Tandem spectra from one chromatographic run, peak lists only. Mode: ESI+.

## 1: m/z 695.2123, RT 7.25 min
96.8891 = 6; 98.9742 = 5; 128.1443 = 6; 161.8699 = 6
228.7503 = 6; 231.0635 = 13; 286.7969 = 6; 307.0616 = 29
395.1111 = 17; 410.1345 = 100; 410.1899 = 7; 411.1419 = 8
559.3722 = 6

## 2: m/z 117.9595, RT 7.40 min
58.0649 = 100; 59.0728 = 66

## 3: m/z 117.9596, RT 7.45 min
58.0649 = 100; 59.0727 = 62

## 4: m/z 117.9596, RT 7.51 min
58.0649 = 100; 59.0727 = 63

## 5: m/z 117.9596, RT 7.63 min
58.0649 = 100; 59.0728 = 60

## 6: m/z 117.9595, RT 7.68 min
58.0650 = 100; 59.0728 = 62

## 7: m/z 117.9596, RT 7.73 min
58.0653 = 100; 59.0731 = 62

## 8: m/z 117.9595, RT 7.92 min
58.0650 = 100; 59.0728 = 63

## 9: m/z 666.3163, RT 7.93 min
110.0703 = 5; 117.0435 = 6; 241.1543 = 5; 311.0687 = 23
356.2604 = 11; 433.1774 = 6; 434.1875 = 8; 517.1844 = 11
517.2738 = 100

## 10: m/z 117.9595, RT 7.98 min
58.0649 = 100; 59.0727 = 64; 95.0488 = 4

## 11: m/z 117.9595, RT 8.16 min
58.0649 = 100; 59.0728 = 64

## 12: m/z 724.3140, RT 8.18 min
283.0892 = 7; 296.0974 = 15; 315.0611 = 41; 327.1153 = 13
342.0847 = 6; 360.0956 = 64; 489.1718 = 10; 517.2358 = 5
522.1512 = 100; 562.2704 = 7; 724.3247 = 22

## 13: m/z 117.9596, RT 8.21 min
58.0653 = 100; 59.0731 = 63

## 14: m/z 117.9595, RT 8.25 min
58.0649 = 100; 59.0727 = 61

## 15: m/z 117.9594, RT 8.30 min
58.0649 = 100; 59.0727 = 65

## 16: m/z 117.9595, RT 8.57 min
58.0649 = 100; 59.0727 = 64

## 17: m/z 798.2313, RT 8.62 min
135.0436 = 34; 151.0747 = 38; 160.0513 = 13; 176.0828 = 17
191.1059 = 6; 203.0694 = 8; 208.9892 = 47; 219.1011 = 7
224.0132 = 13; 236.9849 = 9; 245.9971 = 12; 262.0278 = 10
276.0083 = 10; 277.0161 = 21; 293.0472 = 100; 311.0576 = 29
324.1340 = 5; 353.0471 = 11; 354.1451 = 10; 363.0311 = 6
367.0626 = 12; 368.0699 = 25; 378.0549 = 58; 381.0423 = 36
383.0596 = 6; 385.0733 = 8; 395.0602 = 6; 396.0654 = 92
397.0735 = 9; 400.0971 = 8; 410.0809 = 33; 411.0531 = 12
413.0674 = 9; 426.0744 = 20; 427.0832 = 5; 428.0916 = 67

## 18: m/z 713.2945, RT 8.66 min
133.0670 = 10; 135.0460 = 100; 149.0615 = 10; 151.0777 = 17
161.0619 = 17; 165.0933 = 9; 173.0618 = 6; 177.0937 = 15
189.0936 = 8; 233.1198 = 6; 323.1342 = 9; 337.1500 = 8

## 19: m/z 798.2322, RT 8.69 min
135.0440 = 32; 151.0754 = 43; 160.0518 = 9; 176.0833 = 21
191.1067 = 10; 203.0702 = 9; 208.9897 = 48; 219.1019 = 8
224.0131 = 12; 236.9850 = 5; 245.9976 = 9; 262.0282 = 11
263.0375 = 7; 276.0094 = 7; 277.0161 = 22; 293.0475 = 100
311.0577 = 30; 353.0465 = 11; 354.1454 = 7; 363.0312 = 6
367.0620 = 9; 368.0699 = 25; 378.0548 = 54; 379.0622 = 8
381.0418 = 38; 383.0568 = 5; 385.0734 = 8; 395.0581 = 9
396.0655 = 99; 397.0736 = 12; 400.0956 = 8; 410.0807 = 33
411.0530 = 13; 413.0687 = 6; 426.0757 = 22; 428.0915 = 73

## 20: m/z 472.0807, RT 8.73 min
135.0440 = 100; 136.0474 = 43; 151.0753 = 12; 152.0790 = 5
160.0520 = 4; 176.0827 = 9; 177.0875 = 8; 189.0912 = 10
190.0944 = 9; 201.0908 = 6; 202.0939 = 5; 203.0701 = 5
204.0732 = 4; 220.1047 = 3; 236.9858 = 4; 237.9893 = 3
355.1494 = 4

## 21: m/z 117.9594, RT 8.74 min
58.0649 = 100; 59.0728 = 63

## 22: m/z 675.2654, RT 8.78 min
129.9205 = 3; 132.9402 = 4; 399.7403 = 4; 418.6797 = 4
431.1723 = 100; 444.1819 = 7; 457.1499 = 19; 471.1669 = 9
472.1749 = 92; 475.1985 = 6; 489.1846 = 6; 497.1819 = 5
500.1674 = 6; 503.1909 = 12; 504.2024 = 22; 531.2066 = 18
545.2414 = 7; 556.1946 = 17; 572.2275 = 40; 600.2195 = 12
601.2303 = 7; 604.2531 = 38; 629.2205 = 5; 632.2484 = 88
633.2567 = 75; 641.8990 = 4; 675.2646 = 10

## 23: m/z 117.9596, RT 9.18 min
58.0653 = 100; 59.0731 = 61

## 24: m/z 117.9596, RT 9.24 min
58.0650 = 100; 59.0728 = 61

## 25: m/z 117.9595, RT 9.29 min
58.0649 = 100; 59.0728 = 63

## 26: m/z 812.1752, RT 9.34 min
117.0696 = 7; 135.0440 = 100; 160.0517 = 14; 161.0591 = 5
173.0601 = 6; 175.0758 = 7; 188.8061 = 4; 191.9874 = 4
203.0703 = 32; 207.9817 = 11; 221.9600 = 5; 235.9749 = 4
245.9982 = 6; 247.0048 = 5; 276.0087 = 30; 277.0166 = 52
295.0269 = 12; 306.0903 = 6; 334.0287 = 13; 338.1176 = 6
352.0386 = 13; 362.0238 = 58; 363.9978 = 5; 364.0418 = 11
366.0188 = 5; 380.0350 = 64; 380.0826 = 5; 392.0372 = 5
394.0590 = 7; 400.9440 = 4; 408.0325 = 6; 410.0454 = 24
412.0616 = 65; 439.7570 = 4; 567.0191 = 4; 677.7012 = 5

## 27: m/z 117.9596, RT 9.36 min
58.0649 = 100; 59.0727 = 63

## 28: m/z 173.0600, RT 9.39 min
55.9343 = 100; 71.9291 = 4; 72.9370 = 13; 73.9448 = 9
90.9475 = 11; 96.9608 = 7; 105.9346 = 5; 113.9636 = 5
114.9715 = 4; 115.0541 = 12; 128.9507 = 11

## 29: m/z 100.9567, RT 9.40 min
55.0541 = 7; 58.0285 = 11; 59.0602 = 100; 60.0442 = 32

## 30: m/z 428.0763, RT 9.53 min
135.0435 = 9; 210.9902 = 100; 211.9981 = 7; 227.0226 = 8
234.0085 = 5; 236.0352 = 6; 249.0065 = 8; 275.9927 = 11
277.0012 = 77; 293.0329 = 6; 344.0569 = 16; 428.0770 = 21

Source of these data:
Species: Piper
Instrument: Orbitrap ID-X
Study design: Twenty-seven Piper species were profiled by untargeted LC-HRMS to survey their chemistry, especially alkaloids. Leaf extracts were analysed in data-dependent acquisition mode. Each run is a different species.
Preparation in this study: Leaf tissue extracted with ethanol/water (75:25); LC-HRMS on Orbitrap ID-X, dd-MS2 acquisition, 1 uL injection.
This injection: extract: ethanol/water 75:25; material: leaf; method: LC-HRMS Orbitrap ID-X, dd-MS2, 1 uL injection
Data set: Piper Plants LC-HRMS Screening
Accession: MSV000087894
